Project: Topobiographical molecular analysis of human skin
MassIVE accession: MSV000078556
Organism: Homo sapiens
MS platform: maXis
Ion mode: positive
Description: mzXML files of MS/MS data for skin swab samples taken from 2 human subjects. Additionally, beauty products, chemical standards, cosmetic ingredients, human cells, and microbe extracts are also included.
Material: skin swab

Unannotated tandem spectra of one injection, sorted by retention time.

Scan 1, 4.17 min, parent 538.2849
strong (>30%): 155.069 521.256 522.258 538.286
medium (5-30%): 91.052 110.072 111.043 113.060 119.086 125.102 129.104 132.102 133.092 152.143 156.072 164.078 173.086 181.065 199.147 217.109 261.180 311.159 355.112 361.240 385.162 467.082 477.243 501.233 502.265 505.189 514.666 523.263 533.467 535.323 536.255 536.324

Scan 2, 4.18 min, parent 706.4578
strong (>30%): 365.138 706.453
medium (5-30%): 93.068 103.077 117.070 129.071 129.100 133.004 133.102 150.068 193.094 241.123 252.109 285.144 285.860 301.178 309.213 363.179 365.194 366.134 373.165 409.230 418.110 427.247 467.877 485.933 510.956 536.306 548.644 569.282 583.112 628.216 641.904 671.327 697.157 704.361

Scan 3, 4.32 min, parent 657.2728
strong (>30%): 657.272
medium (5-30%): 95.049 109.028 111.049 115.055 121.066 125.093 146.096 154.099 166.088 167.107 171.107 183.077 190.121 219.205 221.134 229.134 243.157 248.144 249.146 253.143 286.149 293.175 317.706 338.248 339.712 346.211 360.218 396.121 406.444 419.234 513.787 601.245 601.937 621.363 655.349

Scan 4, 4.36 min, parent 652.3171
strong (>30%): 155.070 173.082 337.102 617.279 652.315
medium (5-30%): 101.057 103.061 105.071 110.102 111.042 127.076 133.098 164.121 165.101 170.109 185.082 191.068 195.068 209.117 215.129 227.131 229.149 249.085 249.141 293.071 329.226 335.184 338.104 365.140 401.182 471.162 582.632 599.603 618.290 635.289 649.353

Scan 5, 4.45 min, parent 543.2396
strong (>30%): 543.241
medium (5-30%): 95.080 109.061 111.077 133.102 143.084 143.109 153.094 167.106 185.130 192.149 237.151 238.150 267.171 269.199 275.158 281.139 325.231 331.154 375.183 391.197 472.347 479.231 489.255 489.322 491.297 493.312 507.298 507.366 509.300 511.331 523.352 525.378 527.312 534.371 541.227

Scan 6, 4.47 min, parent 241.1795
strong (>30%): 105.034 163.074
medium (5-30%): 97.065 105.073 106.035 107.069 107.084 109.028 119.083 123.042 123.118 125.096 129.055 133.047 140.115 141.089 143.106 155.080 155.110 156.134 161.127 164.078 169.048 177.122 185.140 195.101 205.152 209.115 209.149 213.116 214.978 218.090 227.155 235.080 239.087 239.164

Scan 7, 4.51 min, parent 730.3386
strong (>30%): 155.070 219.075 713.312 714.312 730.337
medium (5-30%): 94.059 111.042 117.072 121.066 126.098 133.102 137.060 149.093 157.069 171.101 173.083 173.120 194.061 217.101 263.093 282.126 284.152 345.963 377.233 415.245 433.203 457.872 493.293 518.543 539.273 546.016 607.246 608.241 697.347 704.120 708.971

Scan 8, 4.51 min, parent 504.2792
strong (>30%): 227.126 245.137 299.149 469.239 470.243
medium (5-30%): 99.006 108.048 121.103 134.992 135.085 153.093 159.115 162.052 209.049 225.078 234.063 239.125 246.152 261.189 267.151 295.226 298.240 300.147 332.231 390.263 401.118 429.225 451.235 469.331 471.257 472.239 487.161 493.267 501.273 501.320 502.265

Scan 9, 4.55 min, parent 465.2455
strong (>30%): 149.023 149.060 429.245 465.243
medium (5-30%): 99.042 105.032 106.072 131.084 141.114 150.025 150.060 161.132 183.102 192.831 193.085 194.089 211.092 214.117 227.126 234.157 237.074 241.141 245.137 247.015 259.151 261.110 335.704 341.099 351.208 414.285 427.252 430.257 431.246 433.258 447.165 463.260

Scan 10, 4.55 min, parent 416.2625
strong (>30%): 211.131
medium (5-30%): 97.069 99.044 105.071 107.088 121.099 125.065 133.097 143.100 159.080 175.105 181.067 193.123 194.123 209.116 212.136 217.126 227.125 229.136 245.140 255.162 261.111 281.180 292.194 293.174 308.123 333.138 342.253 363.256 366.235 379.248 380.258 396.228 399.236 400.236 409.238

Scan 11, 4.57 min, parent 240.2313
strong (>30%): 105.032 163.074 240.232
medium (5-30%): 91.050 96.995 97.065 106.038 117.091 125.096 141.088 147.119 164.079 186.042 189.021 193.008 195.043 210.152 218.102 221.087 222.155 225.033 226.081
weak (<5%): 138.096 140.110 144.056 164.950 165.077 165.119 176.149 177.087 221.162

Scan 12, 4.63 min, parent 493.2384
strong (>30%): 493.242
medium (5-30%): 106.082 227.138 246.144 249.148 273.179 357.691 401.217 455.255 491.263 491.287
weak (<5%): 93.065 109.099 117.070 120.090 121.100 125.094 143.098 163.115 183.079 193.119 201.118 209.130 233.148 249.105 250.125 272.202 279.120 286.166 302.198 347.207 379.285 393.262 421.254 448.233 477.208

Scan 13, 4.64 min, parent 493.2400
strong (>30%): 273.169 401.217 493.240
medium (5-30%): 99.042 101.059 105.066 111.043 121.101 123.080 133.098 149.093 165.089 176.112 185.124 193.118 201.109 207.128 208.142 209.046 227.165 255.120 256.172 274.178 281.143 303.149 305.237 317.207 402.222 403.168 455.251 456.262 459.305 461.268 473.270 475.287 491.288

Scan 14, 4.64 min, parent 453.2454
strong (>30%): 453.243
medium (5-30%): 107.085 111.082 122.083 136.117 139.109 141.115 143.105 145.096 153.091 157.126 159.074 164.081 173.084 176.147 193.088 203.068 227.129 246.166 255.117 271.170 273.144 275.165 280.121 283.140 290.101 298.161 308.032 351.220 361.684 384.710 402.234 417.232 433.203 451.229 451.268

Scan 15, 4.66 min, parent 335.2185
strong (>30%): 105.033 107.088 149.058 150.062 335.215
medium (5-30%): 99.042 106.036 123.079 123.118 127.111 130.083 135.080 144.087 149.081 151.065 151.105 155.108 167.143 169.089 171.096 172.104 173.047 180.031 197.156 224.076 231.975 269.075 273.147 280.192 287.082 293.214 308.217 320.177 332.322 333.165 333.204

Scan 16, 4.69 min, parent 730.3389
strong (>30%): 155.070 219.074 433.207 713.313 714.312 730.339
medium (5-30%): 101.062 111.044 127.075 131.084 173.080 193.102 201.030 217.105 220.079 261.126 263.111 281.111 327.127 339.203 347.162 365.134 385.182 417.243 422.259 434.206 435.167 469.715 477.240 489.036 497.211 515.289 568.282 582.590 618.394 715.321

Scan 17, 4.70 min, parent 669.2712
strong (>30%): 669.274
medium (5-30%): 105.034 105.069 106.033 128.068 133.066 135.129 159.115 173.105 201.132 202.125 215.126 221.093 228.146 253.156 276.123 287.186 289.168 316.284 317.288 323.180 324.668 336.218 353.083 356.282 365.128 405.210 407.208 407.270 421.218 447.968 528.245 550.219 609.251 650.364 667.360

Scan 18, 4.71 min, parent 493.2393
strong (>30%): 493.242
medium (5-30%): 105.069 117.070 120.092 121.064 123.118 139.114 145.098 149.096 181.051 185.103 187.115 193.085 213.137 221.164 223.173 249.149 261.112 265.140 273.187 281.117 284.138 284.195 289.164 304.685 305.171 308.099 339.218 364.180 419.276 455.259 473.330 490.249 491.301
weak (<5%): 209.110 223.099

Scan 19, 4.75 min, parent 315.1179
strong (>30%): 149.058
medium (5-30%): 105.033 107.088 126.062 131.037 137.142 150.062 154.996 155.041 159.047 165.037 174.134 175.106 177.090 183.101 185.046 207.111 227.146 229.161 239.176 245.057 249.035 253.184 257.106 271.205 275.178 277.211 279.192 281.155 281.202 281.262 290.135 297.057 313.155
weak (<5%): 109.063 133.089

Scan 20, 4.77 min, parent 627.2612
strong (>30%): 627.261
medium (5-30%): 99.042 133.099 211.098 222.075 228.130 251.077 297.084 344.141 351.211 355.652 371.108 405.202 497.337 607.290 624.318 625.316
weak (<5%): 105.073 135.080 167.069 181.081 213.029 216.061 225.158 241.163 248.094 288.164 362.955 422.765 468.208 478.381 537.354 559.357 567.259 591.343 596.371

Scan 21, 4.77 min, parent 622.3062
strong (>30%): 155.069 605.277 606.278 622.306
medium (5-30%): 95.084 99.044 107.083 111.046 113.058 121.062 121.100 143.070 151.076 158.106 159.117 173.081 203.102 215.001 216.131 217.109 251.100 251.198 275.201 291.070 345.131 347.692 352.144 433.245 453.120 459.252 551.304 555.312 556.321 607.374 608.376 619.325

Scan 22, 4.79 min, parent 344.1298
strong (>30%): 163.074 344.131
medium (5-30%): 105.033 145.016 155.070 163.028 164.078 251.077 252.087 273.063 327.215
weak (<5%): 111.044 123.085 137.092 146.041 165.084 173.042 181.037 181.074 183.042 192.084 223.069 234.818 236.076 253.079 255.054 263.202 274.067 291.074 291.196 307.182 307.231 309.207 317.088 325.194 342.234

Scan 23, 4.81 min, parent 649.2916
strong (>30%): 111.043 155.069 335.218 337.102
medium (5-30%): 96.052 105.069 125.096 127.074 149.054 151.152 156.075 171.107 173.080 175.073 191.148 201.129 206.793 217.104 218.107 221.140 231.122 305.171 338.105 338.237 377.192 389.179 392.206 415.253 433.204 573.308 605.278 606.280 613.313 615.337 646.855 647.408

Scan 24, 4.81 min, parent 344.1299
strong (>30%): 105.032 163.074
medium (5-30%): 164.078 291.194 309.208 310.208 344.128
weak (<5%): 113.097 119.086 135.074 148.117 158.113 161.094 169.087 179.138 197.114 207.214 211.144 222.158 227.059 253.086 253.159 260.137 265.182 287.125 292.099 301.076 302.095 307.161 309.250 316.167 323.927 327.249 335.155 342.139 342.254

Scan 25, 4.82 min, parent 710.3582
strong (>30%): 155.070 365.134 693.333 710.359
medium (5-30%): 111.044 155.100 173.080 288.287 366.141 433.213 694.336 695.339
weak (<5%): 105.068 147.078 156.074 168.103 207.137 217.108 257.131 259.142 261.133 265.102 281.174 289.291 322.191 367.147 393.222 427.254 486.087 539.001 637.038 657.388 673.415 707.358 707.408 708.409

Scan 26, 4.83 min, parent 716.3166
strong (>30%): 169.102 178.081 282.165 325.185 423.502 529.315 637.359 695.360 713.412 716.317
medium (5-30%): 155.066 163.074 180.087 188.109 193.127 203.102 217.129 231.140 244.168 288.286 301.156 311.142 317.182 333.185 337.204 354.128 385.237 401.226 419.264 435.249 490.762 577.591 681.427 685.376 714.005 714.483

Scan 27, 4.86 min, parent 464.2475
strong (>30%): 147.117 387.200
medium (5-30%): 105.034 105.071 106.073 107.051 107.084 115.050 119.084 121.099 122.079 127.115 128.118 142.075 144.090 145.026 148.119 207.138 211.162 227.122 240.130 243.174 245.141 261.106 262.106 267.162 276.129 293.216 295.157 321.224 327.185 347.184 369.140 388.207 461.496 462.349

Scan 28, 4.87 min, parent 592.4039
strong (>30%): 227.127 245.140 399.234 439.267 440.268
medium (5-30%): 119.087 125.095 141.088 145.100 191.107 205.794 228.128 231.134 251.126 255.136 259.169 259.211 267.147 269.178 280.168 333.208 351.215 365.135 400.243 521.343 522.345 539.298 539.355 540.353 544.341 556.353 558.298 573.356 574.382 577.356 587.310

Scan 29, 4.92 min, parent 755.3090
strong (>30%): 755.310
medium (5-30%): 105.073 107.088 109.068 115.055 116.059 117.068 119.084 121.064 129.072 145.103 151.071 159.077 167.083 182.107 187.077 225.132 240.144 253.152 259.170 269.150 351.216 357.060 375.216 411.180 415.493 494.527 545.367 562.077 609.341 614.300 615.284 642.691 724.348 752.362 753.439

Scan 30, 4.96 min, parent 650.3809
strong (>30%): 337.104
medium (5-30%): 105.034 107.090 133.098 155.109 156.100 187.107 190.116 211.090 227.128 265.141 307.093 335.186 338.109 365.134 366.135 368.209 399.229 415.230 425.254 427.230 445.244 569.335 577.247 595.352 596.353 597.326 598.344 614.357 615.337 616.351 631.374 635.358 647.313 647.414 648.367

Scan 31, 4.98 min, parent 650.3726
strong (>30%): 337.103 338.110
medium (5-30%): 107.089 125.102 159.080 179.101 189.099 205.050 211.092 221.139 227.130 277.118 288.201 305.136 307.165 311.185 331.304 335.214 351.134 378.187 393.175 417.253 433.253 444.285 495.265 515.303 529.297 545.334 569.332 587.326 615.316 631.935 632.387 633.342 647.386 648.334

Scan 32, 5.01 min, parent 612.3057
strong (>30%): 612.305
medium (5-30%): 105.036 111.080 127.100 133.098 144.096 147.116 149.057 156.087 157.060 157.085 190.132 197.095 211.093 213.118 220.136 225.143 227.125 230.153 235.138 251.198 267.171 283.159 289.182 294.209 325.202 328.167 329.198 336.240 337.110 402.222 463.116 535.338 556.378 574.329 609.312

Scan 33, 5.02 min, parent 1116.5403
strong (>30%): 95.084 117.068 132.084 155.069 156.071 159.116 161.100 265.171 341.187 345.160 369.129 381.270 389.175 409.271 473.210 551.279 565.249 581.276 611.295 626.255 667.347 945.256 971.468 1079.622 1081.480 1116.548
medium (5-30%): 91.054 133.066 146.089 174.083 209.124 217.107 273.147 291.121 314.116 334.147

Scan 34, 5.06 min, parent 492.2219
strong (>30%): 105.032 117.090 149.059 193.084
medium (5-30%): 106.034 106.074 109.099 119.088 127.110 145.098 149.020 157.085 163.073 194.090 211.092 219.140 234.194 247.134 251.137 251.160 265.104 293.177 314.250 341.100 342.103 344.104 379.203 402.246 413.214 437.260 439.268 459.306 475.197 475.340 489.327 490.301

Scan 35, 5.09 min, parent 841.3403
strong (>30%): 841.341
medium (5-30%): 105.071 119.091 131.088 137.094 142.080 183.114 195.114 197.097 207.116 227.050 237.160 279.173 338.117 372.724 399.220 400.215 421.188 427.262 437.244 451.936 459.282 481.217 572.656 601.260 636.385 700.314 701.335 721.302 729.203 807.489 808.505 821.438 837.407 838.423 838.468

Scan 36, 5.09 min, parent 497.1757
strong (>30%): 497.177
medium (5-30%): 147.085 165.129 191.076 197.120 203.130 207.135 210.158 217.076 259.172 259.233 261.110 262.109 277.062 295.189 347.199 362.198 378.206 412.204 425.300 427.311 460.271 461.284 462.671 465.241 465.282 481.277 486.346
weak (<5%): 129.094 137.100 153.089 213.112 225.155 303.226 419.221 479.313

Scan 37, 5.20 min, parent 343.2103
strong (>30%): 105.033 163.075
medium (5-30%): 106.037 149.018 164.080 189.113 191.107 209.115 253.133 298.216 343.215
weak (<5%): 109.101 113.023 117.066 125.058 141.081 143.085 155.106 167.105 171.104 172.112 177.111 183.141 185.111 202.117 224.267 243.181 289.177 293.215 304.106 308.292 309.243 313.658 325.199 326.205 341.184

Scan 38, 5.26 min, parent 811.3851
strong (>30%): 417.187 418.188
medium (5-30%): 107.046 116.059 125.058 137.058 161.130 177.093 178.092 195.079 215.147 227.132 237.087 276.179 283.162 285.100 320.028 345.203 350.143 365.178 372.697 391.202 397.210 414.242 415.271 417.248 419.190 433.945 443.267 495.297 498.171 520.746 667.300 779.603 791.460 809.477

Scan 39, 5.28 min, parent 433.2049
strong (>30%): 111.042 155.069 173.082 208.100 217.106 316.151
medium (5-30%): 99.040 101.055 109.066 122.079 135.117 195.096 240.118 243.122 261.133 264.248 272.150 285.139 291.196 303.151 304.147 313.144 316.068 347.171 347.685 389.181 390.183 393.191 402.186 412.326 415.201 424.201 424.695 430.667 431.219 433.200

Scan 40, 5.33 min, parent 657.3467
strong (>30%): 227.127 397.220 415.233 469.245 470.247 621.325 639.338
medium (5-30%): 97.101 107.085 120.088 125.095 137.128 143.108 153.090 156.050 163.110 173.115 199.146 228.125 263.140 299.110 337.101 347.181 365.135 389.180 416.235 451.229 471.248 585.367 591.380 603.367 622.330 641.352 641.409 655.349 657.355
